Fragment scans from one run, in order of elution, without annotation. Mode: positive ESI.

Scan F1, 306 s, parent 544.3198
266.071 21,
314.056 9,
351.013 39,
352.002 6,
352.979 13,
398.039 7,
409.115 6,
412.114 100,
413.109 20,
427.173 21,
428.167 9,
454.105 6,
484.223 5,
497.061 6,
497.987 6,
499.046 6,
510.974 7,
512.027 7,
525.081 27,
526.048 34,
527.098 18,
528.020 14

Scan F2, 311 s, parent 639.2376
270.099 22,
299.089 5,
351.089 4,
362.163 4,
446.978 4,
448.959 3,
458.159 4,
461.137 3,
486.092 20,
487.080 7,
501.171 4,
504.043 3,
592.147 3,
595.142 9,
596.202 4,
603.097 4,
619.174 14,
620.233 17,
621.128 100,
622.074 38,
622.993 5,
623.184 3

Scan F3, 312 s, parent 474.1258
247.023 22,
261.035 15,
279.049 18,
311.104 100,
312.112 25,
334.030 12,
335.032 15,
345.122 11,
360.117 14,
385.117 14,
412.077 14,
414.107 19,
427.091 15,
429.064 15,
430.112 14,
439.054 15,
454.086 36,
455.150 53,
456.075 68,
457.075 58,
457.988 11,
465.189 38

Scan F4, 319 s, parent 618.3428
297.124 4,
298.098 4,
357.114 19,
358.115 7,
364.092 5,
460.164 7,
461.228 3,
481.153 100,
482.154 23,
483.129 2,
488.088 23,
489.090 7,
599.120 2,
600.091 3

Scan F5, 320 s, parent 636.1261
327.182 4,
357.068 7,
360.113 16,
364.122 10,
403.076 4,
405.125 4,
444.980 4,
455.217 10,
456.200 6,
478.201 5,
481.129 63,
482.112 11,
484.208 11,
488.081 23,
489.145 5,
494.070 5,
591.219 5,
616.094 10,
617.149 25,
618.167 100,
619.165 37,
620.157 10

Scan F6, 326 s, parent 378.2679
122.037 6,
130.100 7,
146.037 15,
164.007 18,
169.039 12,
197.030 17,
215.048 100,
216.072 19,
229.024 17,
231.039 9,
254.081 8,
273.039 18,
300.011 20,
314.026 8,
318.030 13,
331.091 6,
332.057 33,
333.051 11,
336.070 21,
359.074 23,
360.024 98,
361.047 20

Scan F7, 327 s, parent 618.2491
265.148 13,
298.070 17,
315.093 7,
324.159 6,
325.076 15,
357.089 21,
358.085 7,
453.017 6,
454.152 11,
455.179 12,
460.201 6,
461.116 8,
462.134 7,
481.136 100,
482.107 36,
488.106 89,
489.073 12,
559.137 8,
598.929 7,
599.985 19,
600.981 10,
601.187 6

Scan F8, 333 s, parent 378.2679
137.016 12,
164.051 17,
197.033 16,
215.039 89,
216.039 9,
229.013 11,
273.000 11,
283.008 11,
300.012 21,
315.132 10,
318.077 30,
331.100 40,
332.069 55,
333.085 26,
335.172 11,
336.029 25,
341.078 10,
346.143 11,
349.052 16,
359.058 65,
360.047 100,
361.068 60

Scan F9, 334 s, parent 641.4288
486.141 6,
487.093 7,
488.107 18,
489.113 6,
503.116 3,
504.121 3,
505.142 2,
622.183 10,
623.124 100,
624.064 25,
624.205 3,
625.085 4

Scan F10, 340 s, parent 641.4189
259.126 3,
307.053 3,
310.082 5,
311.149 3,
338.210 4,
354.120 3,
448.040 3,
448.976 3,
460.139 5,
461.122 3,
462.047 3,
486.064 4,
488.111 7,
489.128 5,
501.117 7,
551.029 2,
580.199 3,
589.148 3,
622.144 40,
623.138 100,
624.176 34,
625.102 17

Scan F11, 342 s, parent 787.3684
348.055 8,
364.100 9,
460.146 13,
488.143 71,
489.128 23,
592.991 12,
593.973 18,
594.881 6,
625.143 22,
650.132 100,
651.207 25,
685.808 6,
723.153 6,
741.201 8,
742.134 7,
750.021 7,
753.149 6,
767.066 34,
767.299 6,
768.056 27,
769.114 39,
770.055 37

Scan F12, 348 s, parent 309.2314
107.107 3,
160.021 8,
161.053 5,
177.053 2,
179.966 5,
207.022 3,
220.961 3,
222.039 3,
232.929 3,
248.147 3,
263.060 21,
264.181 9,
279.336 2,
281.058 100,
282.070 10,
286.085 3,
289.055 9,
290.165 12,
291.055 13,
291.238 5,
292.052 7,
293.303 3

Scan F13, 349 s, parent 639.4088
296.071 9,
299.111 16,
351.055 26,
447.171 9,
452.148 9,
460.144 14,
476.093 10,
477.052 12,
486.099 72,
487.121 11,
488.155 52,
503.097 21,
504.084 43,
505.059 9,
506.199 9,
508.189 9,
517.161 14,
518.117 28,
620.104 23,
621.141 100,
622.079 42,
623.145 67

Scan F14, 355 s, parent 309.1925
112.022 21,
133.107 21,
147.116 22,
160.133 49,
176.100 23,
180.062 42,
205.929 31,
223.948 76,
233.084 29,
249.071 29,
249.920 30,
261.000 37,
262.049 52,
263.040 62,
264.165 63,
280.066 54,
281.043 57,
289.018 46,
290.154 73,
291.024 100,
291.234 25,
298.067 29

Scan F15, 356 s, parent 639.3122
447.065 16,
477.170 11,
484.127 41,
485.064 18,
485.988 13,
490.173 20,
494.152 11,
503.090 18,
504.121 19,
508.204 40,
510.111 18,
518.053 16,
526.231 17,
592.033 11,
594.106 14,
604.055 16,
606.048 11,
619.157 17,
620.169 43,
621.156 100,
622.118 54,
623.086 32

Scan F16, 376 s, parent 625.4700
200.989 3,
272.161 3,
364.113 7,
460.116 6,
461.150 6,
462.139 16,
463.175 4,
487.151 2,
488.111 100,
489.110 34,
490.136 8,
607.111 3

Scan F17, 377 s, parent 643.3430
325.068 7,
326.161 9,
338.119 8,
369.147 3,
372.030 5,
381.210 3,
417.147 4,
462.170 100,
463.118 27,
464.172 4,
479.049 4,
488.036 20,
488.978 4,
505.108 4,
582.493 3,
598.014 3,
608.121 3,
611.137 4,
624.117 17,
625.160 70,
626.125 18,
626.971 5

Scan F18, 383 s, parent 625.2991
201.043 5,
325.078 4,
352.105 5,
364.061 7,
365.109 4,
409.161 5,
460.154 12,
461.137 11,
462.174 15,
463.205 10,
464.169 4,
486.144 9,
487.110 39,
488.119 100,
489.112 36,
501.017 5,
516.088 5,
580.038 5,
588.148 6,
606.132 13,
607.075 15,
608.131 11

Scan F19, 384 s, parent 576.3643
223.148 10,
242.027 15,
258.078 17,
260.087 27,
329.219 10,
341.106 11,
366.181 14,
367.186 17,
384.208 100,
385.159 15,
402.155 13,
432.061 11,
433.096 42,
434.086 74,
435.081 18,
448.142 13,
512.197 9,
530.222 20,
531.120 10,
557.151 17,
558.223 70,
559.208 29

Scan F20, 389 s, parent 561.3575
157.039 7,
166.995 12,
170.084 11,
171.185 9,
181.106 8,
185.055 28,
199.122 91,
200.032 10,
203.065 7,
209.127 8,
217.108 13,
227.110 25,
228.099 9,
245.058 100,
245.224 27,
246.094 16,
263.135 95,
280.348 34,
280.887 44,
281.145 76,
281.930 9,
543.164 7

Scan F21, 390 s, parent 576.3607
223.149 16,
258.007 6,
260.024 17,
325.169 6,
340.160 14,
384.183 66,
384.315 9,
385.138 23,
402.231 11,
431.967 7,
432.225 7,
434.125 100,
435.089 40,
448.190 12,
530.084 7,
541.158 9,
556.938 7,
557.201 9,
558.174 82,
559.134 28,
559.333 9,
559.990 13

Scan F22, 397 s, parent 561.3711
206.171 26,
245.155 12,
281.136 11,
368.144 17,
370.220 85,
371.255 25,
386.270 24,
388.223 17,
398.113 12,
413.269 11,
500.169 17,
514.199 46,
515.167 15,
516.170 21,
517.074 12,
527.131 11,
530.125 15,
541.187 32,
542.168 100,
543.157 66,
544.115 68,
545.049 31

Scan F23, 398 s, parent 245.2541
109.116 5,
119.082 10,
120.084 6,
133.024 5,
137.111 22,
143.156 12,
145.037 6,
155.129 27,
159.069 6,
172.200 6,
183.092 10,
185.102 24,
186.186 5,
191.236 14,
197.016 6,
199.069 37,
209.044 20,
215.090 5,
217.113 8,
221.116 5,
226.076 6,
227.146 100

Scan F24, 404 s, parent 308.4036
163.033 3,
163.994 3,
175.043 7,
177.946 2,
180.022 3,
181.962 10,
187.022 2,
189.096 4,
191.019 7,
192.013 6,
192.884 4,
219.992 2,
261.057 4,
262.110 13,
263.157 6,
272.042 5,
273.244 3,
280.116 2,
290.100 100,
291.134 20

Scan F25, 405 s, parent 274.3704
132.115 39,
210.129 9,
228.154 100,
229.197 6,
238.100 4,
256.155 83,
257.086 6,
257.303 9

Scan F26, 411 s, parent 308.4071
133.141 9,
136.076 10,
175.976 11,
178.084 9,
179.129 19,
181.958 15,
189.022 26,
189.225 14,
190.148 13,
203.991 8,
207.146 28,
210.053 8,
242.964 11,
247.171 100,
261.171 12,
262.194 15,
264.150 11,
272.044 17,
289.091 33,
290.115 63,
291.099 99,
304.930 12

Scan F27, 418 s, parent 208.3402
111.071 71,
123.958 23,
147.115 14,
178.075 100,
180.148 99,
189.177 31

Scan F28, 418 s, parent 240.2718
111.139 41,
143.063 18,
203.140 3,
206.142 4,
208.158 100,
220.204 3,
221.151 7

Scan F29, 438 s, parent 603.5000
189.082 2,
217.016 4,
228.200 6,
233.117 11,
256.175 8,
330.163 20,
331.141 3,
348.125 17,
370.872 3,
371.169 12,
372.134 4,
426.203 2,
444.231 5,
454.227 10,
472.222 43,
473.166 7,
541.273 2,
566.734 3,
567.271 22,
568.252 11,
585.265 100,
586.228 24

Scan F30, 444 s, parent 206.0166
106.070 44,
109.068 12,
111.084 23,
119.088 71,
120.136 44,
134.066 100,
148.083 7,
187.001 51,
187.234 5

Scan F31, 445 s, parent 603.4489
189.127 5,
217.023 4,
228.138 9,
233.072 7,
256.152 6,
330.161 12,
331.161 4,
348.107 16,
371.210 19,
372.093 5,
426.191 3,
427.171 3,
444.250 9,
454.229 7,
455.205 3,
472.215 75,
473.210 16,
558.202 3,
567.231 29,
568.266 10,
585.236 100,
586.267 23

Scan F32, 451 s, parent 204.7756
129.085 15,
129.990 13,
131.060 27,
132.083 8,
133.090 20,
133.928 29,
156.948 60,
158.142 21,
161.026 95,
162.052 9,
174.990 43,
175.180 100,
177.834 34,
184.804 25,
185.028 32,
185.229 7,
186.073 25

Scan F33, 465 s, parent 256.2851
159.085 11,
206.195 6,
207.107 3,
208.217 100,
219.147 7,
236.128 14,
237.156 21

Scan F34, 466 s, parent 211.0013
107.054 35,
109.119 42,
110.144 5,
110.994 6,
113.020 5,
121.144 49,
122.051 25,
125.053 22,
131.051 25,
135.143 87,
135.974 35,
164.928 21,
165.136 24,
175.022 23,
182.052 12,
187.928 50,
191.131 100,
192.055 9,
193.209 21

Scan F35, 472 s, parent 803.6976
454.197 8,
471.860 2,
472.291 2,
541.227 2,
548.259 4,
567.270 36,
568.276 6,
585.266 33,
585.679 5,
586.281 8,
586.656 3,
680.351 6,
698.348 100,
699.321 26,
785.423 48,
786.346 25

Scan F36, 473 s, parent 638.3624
208.161 100,
247.123 22,
296.105 19,
312.171 18,
316.252 19,
324.170 30,
348.131 18,
367.044 21,
422.182 38,
423.284 27,
429.070 45,
436.136 21,
474.201 25,
507.286 25,
518.154 17,
538.955 18,
619.013 63,
619.269 28,
620.186 96,
620.474 18,
621.250 39,
622.078 22

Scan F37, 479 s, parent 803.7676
374.160 2,
454.206 4,
472.139 3,
541.279 3,
548.225 3,
567.237 31,
567.902 2,
568.295 8,
584.902 3,
585.288 25,
585.660 4,
586.028 3,
586.235 4,
680.353 5,
697.686 2,
698.361 100,
699.319 24,
783.299 2,
784.197 2,
785.376 50,
786.428 19

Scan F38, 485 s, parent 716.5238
371.073 2,
454.231 7,
455.291 2,
461.237 6,
472.238 14,
473.235 3,
541.270 7,
557.268 5,
566.589 3,
567.254 100,
568.234 20,
585.201 65,
585.490 13,
585.782 8,
586.229 21,
586.696 4,
680.295 3,
698.312 22,
699.297 7

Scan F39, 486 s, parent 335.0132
122.023 18,
135.115 7,
166.028 100,
166.973 6,
167.205 8,
206.889 7,
208.105 8,
211.252 6,
215.272 9,
222.168 9,
240.120 7,
249.096 7,
264.193 13,
265.190 8,
274.103 8,
287.251 7,
297.138 10,
303.101 7,
304.228 11,
315.143 29,
316.121 25,
317.139 98

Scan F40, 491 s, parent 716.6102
454.219 7,
455.191 3,
461.148 2,
472.248 11,
541.238 7,
557.330 3,
566.401 3,
566.681 3,
567.262 100,
568.261 25,
584.655 2,
585.299 64,
585.778 7,
586.238 25,
586.559 2,
680.349 3,
697.205 3,
698.091 4,
698.331 13,
698.498 4,
699.359 4

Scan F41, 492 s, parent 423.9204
195.135 9,
206.205 23,
208.238 100,
209.162 21,
223.047 11,
267.189 25,
268.153 14,
295.124 36,
324.288 13,
327.211 8,
351.108 27,
369.107 25,
376.204 9,
378.263 19,
388.184 9,
394.197 10,
396.212 11,
403.301 15,
404.219 52,
405.169 33,
406.256 50,
407.212 19

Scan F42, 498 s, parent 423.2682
206.227 46,
208.237 68,
244.144 23,
245.183 43,
256.273 19,
269.167 29,
295.028 22,
304.312 21,
309.204 36,
317.142 20,
324.374 47,
327.188 17,
351.103 46,
361.157 16,
369.105 17,
378.251 24,
379.271 25,
403.149 28,
404.188 24,
406.223 100,
407.232 32,
421.209 18

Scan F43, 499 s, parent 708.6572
242.057 24,
290.154 35,
442.208 32,
443.152 23,
555.301 23,
578.676 29,
579.181 32,
587.384 24,
601.173 36,
643.152 20,
651.752 100,
652.216 50,
652.650 21,
676.264 46,
676.764 25,
689.028 19,
690.237 43,
691.075 29,
692.177 19,
694.308 23,
699.267 50,
699.751 47

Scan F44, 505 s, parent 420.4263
130.131 6,
144.064 18,
145.055 5,
149.052 2,
159.079 2,
198.163 2,
224.001 2,
228.120 9,
235.134 4,
242.166 15,
244.169 100,
245.180 19,
267.968 2,
268.168 4,
270.265 3,
282.228 3,
305.988 3,
308.211 5,
322.064 3,
374.262 9,
376.301 7,
403.269 3

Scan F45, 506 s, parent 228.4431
107.084 10,
113.072 18,
123.116 9,
165.048 32,
166.846 9,
173.112 14,
182.990 10,
191.022 27,
197.991 34,
205.865 11,
208.142 3,
209.095 100,
216.054 14

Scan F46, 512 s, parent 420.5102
130.089 7,
144.089 12,
145.130 5,
149.041 3,
228.160 22,
229.116 4,
235.128 3,
242.191 8,
244.170 100,
245.182 13,
264.057 5,
268.240 4,
270.266 3,
282.179 4,
308.146 16,
309.121 3,
314.135 3,
374.242 7,
376.234 5,
402.167 18,
403.221 7,
404.150 7

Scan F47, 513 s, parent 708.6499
363.041 10,
476.202 10,
572.169 8,
580.677 13,
589.188 11,
595.172 12,
595.692 7,
596.240 9,
637.768 29,
638.262 28,
638.785 11,
642.741 9,
643.209 8,
651.733 100,
652.214 39,
652.738 15,
676.290 12,
694.292 22,
694.794 13,
695.740 8,
699.267 8,
699.770 17

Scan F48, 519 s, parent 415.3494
115.075 2,
117.087 3,
119.097 100,
120.100 11,
127.078 9,
133.067 13,
151.056 3,
247.016 8,
259.044 5,
277.063 13,
279.090 8,
295.050 26,
397.198 16,
398.124 5

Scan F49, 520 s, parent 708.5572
363.124 19,
437.181 68,
438.167 37,
572.173 15,
580.690 14,
587.352 13,
589.222 21,
637.750 35,
638.266 21,
642.772 14,
643.224 21,
651.746 93,
652.221 70,
652.789 22,
676.308 29,
689.186 100,
689.326 17,
690.166 39,
691.280 22,
694.263 39,
699.280 29,
699.760 28

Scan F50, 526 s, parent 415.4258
117.117 3,
119.117 100,
120.091 7,
127.049 4,
133.063 16,
151.053 4,
217.055 3,
228.133 3,
230.119 6,
247.035 7,
259.090 7,
277.016 11,
279.068 6,
288.090 4,
295.072 36,
296.103 4,
380.115 3,
395.200 4,
396.228 6,
397.072 33,
398.178 16,
400.460 3

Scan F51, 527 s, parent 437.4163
159.102 6,
208.118 4,
229.104 6,
236.991 4,
254.145 4,
259.037 5,
303.076 100,
304.039 16,
307.035 5,
310.194 5,
336.166 6,
377.375 4,
389.198 5,
395.169 5,
407.201 7,
408.065 6,
417.254 5,
418.277 10,
419.208 21,
420.216 6,
421.125 5,
430.086 5

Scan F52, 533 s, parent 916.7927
454.197 3,
472.074 2,
530.242 3,
567.292 19,
568.226 3,
585.217 20,
586.321 3,
661.137 2,
661.339 3,
680.319 6,
698.360 65,
699.367 11,
767.407 21,
768.293 4,
785.385 100,
786.338 11,
880.423 27,
881.351 3,
898.514 24,
899.165 3,
899.473 10

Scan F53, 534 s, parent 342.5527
135.067 13,
186.233 100,
193.201 9,
202.208 62,
203.156 13,
218.984 19,
237.100 8,
240.179 15,
244.959 9,
280.084 12,
285.241 11,
295.334 9,
295.926 11,
297.835 10,
305.282 10,
307.360 11,
308.316 20,
323.205 18,
324.201 21,
325.182 28,
326.302 68,
327.336 9

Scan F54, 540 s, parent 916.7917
399.052 3,
454.208 3,
548.246 4,
567.282 21,
585.259 19,
585.485 4,
661.202 5,
680.374 5,
697.685 4,
698.345 58,
699.225 4,
757.417 3,
767.417 15,
785.361 100,
785.846 3,
834.237 3,
878.266 4,
880.444 22,
881.152 3,
896.253 7,
898.465 29,
899.459 6

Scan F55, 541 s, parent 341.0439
120.928 5,
137.084 8,
155.070 6,
186.172 100,
200.167 98,
201.147 17,
221.040 8,
244.209 6,
259.209 6,
273.273 4,
294.272 6,
296.236 7,
298.201 7,
303.085 4,
305.148 6,
305.371 6,
310.209 9,
317.147 5,
321.089 17,
322.226 15,
323.086 12,
323.240 8

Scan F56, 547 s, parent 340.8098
155.122 6,
186.199 35,
187.003 4,
187.230 4,
199.102 5,
200.159 100,
240.990 4,
255.178 4,
268.264 4,
277.034 5,
277.272 3,
282.267 29,
287.147 3,
295.123 3,
295.740 4,
296.323 2,
305.053 4,
321.048 2,
321.314 6,
322.084 5,
323.280 5,
324.106 3

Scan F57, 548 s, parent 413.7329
115.100 6,
133.044 4,
207.148 5,
276.210 4,
286.121 4,
290.130 6,
305.196 5,
337.180 7,
338.202 6,
354.159 4,
355.165 5,
367.106 8,
368.230 9,
370.127 4,
376.189 4,
377.299 21,
382.127 4,
386.062 4,
394.214 20,
395.272 100,
396.294 27,
397.118 10

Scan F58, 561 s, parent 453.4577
175.130 74,
176.107 10,
279.158 5,
311.245 100,
312.237 18,
313.202 3,
323.155 3,
325.146 2,
408.109 4,
434.195 13,
435.181 6,
436.208 7,
437.204 4,
451.945 2

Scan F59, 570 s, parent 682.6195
456.222 22,
475.227 24,
510.295 21,
511.181 20,
512.393 20,
520.258 26,
621.198 29,
622.266 26,
625.730 24,
626.217 32,
634.361 30,
635.316 24,
639.211 25,
645.235 31,
662.324 48,
663.239 87,
664.332 100,
665.136 64,
666.262 54,
672.728 33,
673.235 34,
673.745 47

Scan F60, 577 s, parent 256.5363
130.147 10,
157.053 14,
176.928 11,
195.904 16,
208.156 31,
213.165 13,
219.195 36,
237.175 100,
239.040 26,
239.928 10,
245.022 9,
247.960 14

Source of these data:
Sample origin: Fungi
Instrument: amaZon X
Preparation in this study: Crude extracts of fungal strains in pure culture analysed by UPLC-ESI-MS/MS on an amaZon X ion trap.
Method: UPLC-ESI-MS/MS, amaZon X
Material: crude extract of pure fungal culture
Setting: root endosphere isolate
Data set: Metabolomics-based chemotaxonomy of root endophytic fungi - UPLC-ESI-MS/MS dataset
